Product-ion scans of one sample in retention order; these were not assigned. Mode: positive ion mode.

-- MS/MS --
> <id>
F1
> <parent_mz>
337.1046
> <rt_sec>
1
#M/Z | RA [%]
258.895 | 7
269.916 | 6
272.882 | 8
276.908 | 21
277.906 | 6
288.898 | 6
290.899 | 22
294.918 | 100
295.922 | 10
299.904 | 7
306.905 | 7
308.905 | 20
310.912 | 7
312.929 | 60
313.928 | 16
314.925 | 11
317.934 | 12
337.101 | 25

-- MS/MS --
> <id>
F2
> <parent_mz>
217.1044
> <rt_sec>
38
#M/Z | RA [%]
84.960 | 63
105.033 | 33
142.123 | 28
158.929 | 62
168.921 | 23
176.935 | 25
180.922 | 24
191.953 | 20
193.950 | 23
194.949 | 48
197.012 | 27
198.927 | 37
200.947 | 100
214.955 | 20
215.018 | 40
217.104 | 60

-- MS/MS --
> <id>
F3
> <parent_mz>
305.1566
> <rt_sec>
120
#M/Z | RA [%]
230.928 | 7
248.944 | 6
258.908 | 6
260.920 | 8
263.904 | 22
267.914 | 7
269.923 | 8
278.930 | 5
305.156 | 100

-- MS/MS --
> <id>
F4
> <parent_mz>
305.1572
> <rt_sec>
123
#M/Z | RA [%]
212.923 | 9
230.929 | 5
251.922 | 5
260.919 | 15
263.905 | 12
269.922 | 13
271.905 | 5
305.157 | 100

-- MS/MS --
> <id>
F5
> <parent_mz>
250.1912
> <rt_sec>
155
#M/Z | RA [%]
102.092 | 5
184.970 | 9
198.929 | 9
200.945 | 26
201.946 | 10
216.940 | 18
230.928 | 5
234.951 | 100
235.951 | 6

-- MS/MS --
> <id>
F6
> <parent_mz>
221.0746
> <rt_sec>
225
#M/Z | RA [%]
131.060 | 18
132.069 | 47
147.056 | 27
148.063 | 50
149.064 | 5
158.970 | 11
163.032 | 4
174.985 | 12
176.980 | 13
180.035 | 100
181.039 | 9
182.030 | 6
194.991 | 6

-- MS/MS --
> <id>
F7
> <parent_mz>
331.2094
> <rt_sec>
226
#M/Z | RA [%]
137.044 | 4
145.050 | 9
149.059 | 7
154.942 | 4
192.085 | 4
202.104 | 4
255.112 | 4
294.917 | 7
299.898 | 6
308.904 | 6
329.192 | 13
331.208 | 100

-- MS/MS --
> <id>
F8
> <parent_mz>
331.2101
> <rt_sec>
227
#M/Z | RA [%]
137.051 | 6
145.053 | 5
184.079 | 9
202.108 | 7
219.091 | 5
270.920 | 9
290.894 | 12
291.899 | 9
299.899 | 5
308.906 | 12
329.197 | 19
331.209 | 100

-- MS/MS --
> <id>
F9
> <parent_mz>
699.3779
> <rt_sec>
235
#M/Z | RA [%]
86.098 | 22
110.072 | 18
120.080 | 10
129.102 | 25
133.085 | 6
136.074 | 7
159.093 | 14
226.118 | 7
235.113 | 6
276.157 | 11
282.151 | 9
324.131 | 13
536.272 | 11
644.008 | 13
696.379 | 14
696.872 | 17
697.369 | 10
699.381 | 100

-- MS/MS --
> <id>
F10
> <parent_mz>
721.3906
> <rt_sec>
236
#M/Z | RA [%]
86.098 | 4
129.101 | 11
526.289 | 3
718.384 | 21
718.882 | 20
719.386 | 10
719.889 | 5
721.390 | 100

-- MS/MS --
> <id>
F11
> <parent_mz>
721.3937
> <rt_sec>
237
#M/Z | RA [%]
84.048 | 7
84.082 | 8
86.097 | 10
120.084 | 7
129.102 | 13
133.085 | 6
184.071 | 6
200.140 | 5
240.130 | 5
718.380 | 15
718.884 | 11
719.386 | 5
719.882 | 5
721.395 | 100

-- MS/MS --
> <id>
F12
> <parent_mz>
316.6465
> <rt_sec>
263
#M/Z | RA [%]
104.107 | 9
105.035 | 13
125.001 | 13
145.048 | 8
149.060 | 22
150.065 | 11
154.941 | 9
172.953 | 8
184.074 | 35
189.020 | 8
207.032 | 28
216.974 | 7
225.043 | 26
228.977 | 8
232.930 | 9
243.054 | 100
244.056 | 11
261.062 | 8

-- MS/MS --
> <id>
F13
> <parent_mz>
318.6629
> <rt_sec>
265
#M/Z | RA [%]
86.097 | 11
104.108 | 8
149.062 | 8
154.943 | 7
180.955 | 11
184.072 | 26
189.024 | 11
198.964 | 8
202.106 | 8
207.035 | 20
225.043 | 30
229.075 | 7
232.935 | 24
233.934 | 7
243.053 | 100
244.058 | 11
258.901 | 7
269.915 | 7

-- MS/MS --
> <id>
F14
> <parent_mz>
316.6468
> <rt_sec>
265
#M/Z | RA [%]
105.032 | 9
125.001 | 7
149.060 | 36
154.945 | 9
184.072 | 18
190.959 | 7
202.111 | 6
207.032 | 22
211.064 | 6
216.976 | 10
225.045 | 41
232.933 | 9
243.053 | 100
244.059 | 14
258.909 | 6
261.065 | 7
267.915 | 6
271.053 | 7

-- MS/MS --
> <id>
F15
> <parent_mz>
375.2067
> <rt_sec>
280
#M/Z | RA [%]
134.057 | 4
135.065 | 7
157.105 | 3
184.074 | 4
202.111 | 4
217.084 | 3
290.899 | 5
308.907 | 7
331.210 | 4
334.876 | 3
336.874 | 4
354.886 | 8
356.887 | 5
372.898 | 4
373.189 | 28
375.204 | 100

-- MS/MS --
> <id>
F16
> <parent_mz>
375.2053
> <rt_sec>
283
#M/Z | RA [%]
93.071 | 5
131.084 | 5
135.066 | 8
184.073 | 5
290.898 | 11
308.909 | 5
320.876 | 4
354.886 | 14
355.878 | 4
373.192 | 27
375.205 | 100

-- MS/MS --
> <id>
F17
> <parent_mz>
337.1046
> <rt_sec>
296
#M/Z | RA [%]
93.069 | 5
116.069 | 8
142.085 | 10
143.087 | 4
154.135 | 6
166.133 | 16
226.155 | 100
227.159 | 13
228.192 | 5
258.898 | 5
276.905 | 6
290.894 | 5
294.918 | 24
295.919 | 6
299.906 | 6
308.907 | 12
312.923 | 9
337.102 | 11

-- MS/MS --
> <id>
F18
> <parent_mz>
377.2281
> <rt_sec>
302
#M/Z | RA [%]
93.069 | 2
123.113 | 3
133.102 | 2
285.138 | 3
290.897 | 7
308.907 | 7
311.113 | 2
329.131 | 5
329.887 | 2
354.885 | 2
375.206 | 11
377.223 | 100

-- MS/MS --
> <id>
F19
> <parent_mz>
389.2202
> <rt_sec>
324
#M/Z | RA [%]
95.086 | 2
123.117 | 2
184.076 | 2
202.109 | 2
299.901 | 2
320.877 | 2
329.887 | 2
336.919 | 3
337.919 | 2
359.866 | 2
373.960 | 2
389.220 | 100

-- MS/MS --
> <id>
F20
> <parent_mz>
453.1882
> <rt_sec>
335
#M/Z | RA [%]
184.075 | 12
285.107 | 6
319.116 | 5
351.180 | 6
453.189 | 100

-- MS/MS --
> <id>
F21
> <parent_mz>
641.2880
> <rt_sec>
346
#M/Z | RA [%]
119.086 | 40
153.032 | 7
161.096 | 6
166.039 | 22
175.044 | 21
233.075 | 70
236.089 | 10
242.080 | 16
245.094 | 8
300.112 | 100
301.116 | 10
367.149 | 49
367.650 | 23
391.106 | 6
434.187 | 14
434.687 | 7
471.166 | 8
525.182 | 5

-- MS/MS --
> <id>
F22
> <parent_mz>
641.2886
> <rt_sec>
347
#M/Z | RA [%]
119.086 | 43
153.031 | 7
166.039 | 26
175.044 | 23
233.076 | 75
236.089 | 10
242.081 | 14
245.093 | 6
254.097 | 4
300.112 | 100
301.117 | 9
367.149 | 42
367.651 | 22
391.108 | 6
434.184 | 9
434.690 | 7
437.195 | 7
471.169 | 7

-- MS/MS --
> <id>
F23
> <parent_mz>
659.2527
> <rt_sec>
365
#M/Z | RA [%]
184.074 | 14
361.205 | 5
393.190 | 5
479.186 | 48
480.190 | 15
497.198 | 100
498.202 | 24
499.198 | 7
616.176 | 6
659.254 | 5

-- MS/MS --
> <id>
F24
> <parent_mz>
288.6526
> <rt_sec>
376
#M/Z | RA [%]
86.097 | 26
104.107 | 55
112.992 | 21
124.999 | 36
131.003 | 15
136.932 | 41
149.012 | 17
154.942 | 61
162.947 | 15
172.952 | 48
180.959 | 27
184.074 | 100
190.963 | 29
198.968 | 33
210.966 | 18
216.977 | 33
228.979 | 28
240.100 | 14

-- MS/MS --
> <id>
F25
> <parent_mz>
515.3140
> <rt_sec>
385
#M/Z | RA [%]
86.097 | 10
104.107 | 69
105.111 | 4
146.982 | 17
184.073 | 9
240.099 | 5
313.274 | 29
314.278 | 5
449.198 | 4
459.249 | 100
460.252 | 15
478.262 | 5
478.330 | 19
479.333 | 5
485.777 | 7
486.279 | 4
515.314 | 11

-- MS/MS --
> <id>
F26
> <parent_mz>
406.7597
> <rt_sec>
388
#M/Z | RA [%]
67.056 | 12
104.108 | 79
112.990 | 12
125.000 | 11
131.001 | 15
159.054 | 18
163.015 | 13
167.044 | 22
184.073 | 100
216.978 | 10
228.976 | 11
240.099 | 11
268.149 | 14
277.157 | 10
296.059 | 11
311.186 | 13
331.216 | 14
337.222 | 15

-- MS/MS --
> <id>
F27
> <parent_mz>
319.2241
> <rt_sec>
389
#M/Z | RA [%]
97.967 | 24
110.974 | 43
115.981 | 21
128.986 | 66
136.931 | 35
146.996 | 48
154.942 | 43
155.040 | 24
158.026 | 20
165.007 | 41
184.075 | 51
190.960 | 31
214.942 | 32
255.996 | 20
317.176 | 100
319.220 | 92

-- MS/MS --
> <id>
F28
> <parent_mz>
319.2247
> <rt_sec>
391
#M/Z | RA [%]
81.072 | 19
97.969 | 21
110.975 | 28
128.986 | 52
136.933 | 24
146.995 | 44
151.113 | 21
154.942 | 38
161.013 | 20
165.008 | 36
175.028 | 19
189.045 | 21
190.963 | 28
203.058 | 21
228.976 | 21
256.003 | 22
295.123 | 20
317.177 | 100

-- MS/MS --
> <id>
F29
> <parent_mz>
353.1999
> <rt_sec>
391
#M/Z | RA [%]
136.053 | 4
138.051 | 5
146.998 | 4
184.074 | 6
255.236 | 6
317.176 | 22
335.189 | 100
336.194 | 17
337.192 | 5
353.202 | 63

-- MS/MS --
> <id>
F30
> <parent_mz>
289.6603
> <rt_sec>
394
#M/Z | RA [%]
86.097 | 21
104.107 | 54
112.992 | 23
124.999 | 29
136.932 | 17
149.011 | 13
154.943 | 20
172.952 | 18
180.958 | 20
184.073 | 100
188.925 | 17
198.968 | 17
210.968 | 16
214.942 | 16
216.979 | 28
228.979 | 20
252.957 | 12
256.003 | 23

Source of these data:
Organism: Mus musculus
Instrument: impact
Preparation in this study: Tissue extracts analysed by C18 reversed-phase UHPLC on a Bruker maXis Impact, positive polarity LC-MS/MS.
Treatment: GBS colonization
Material: uterus
Method: C18 RP-UHPLC positive maXis Impact
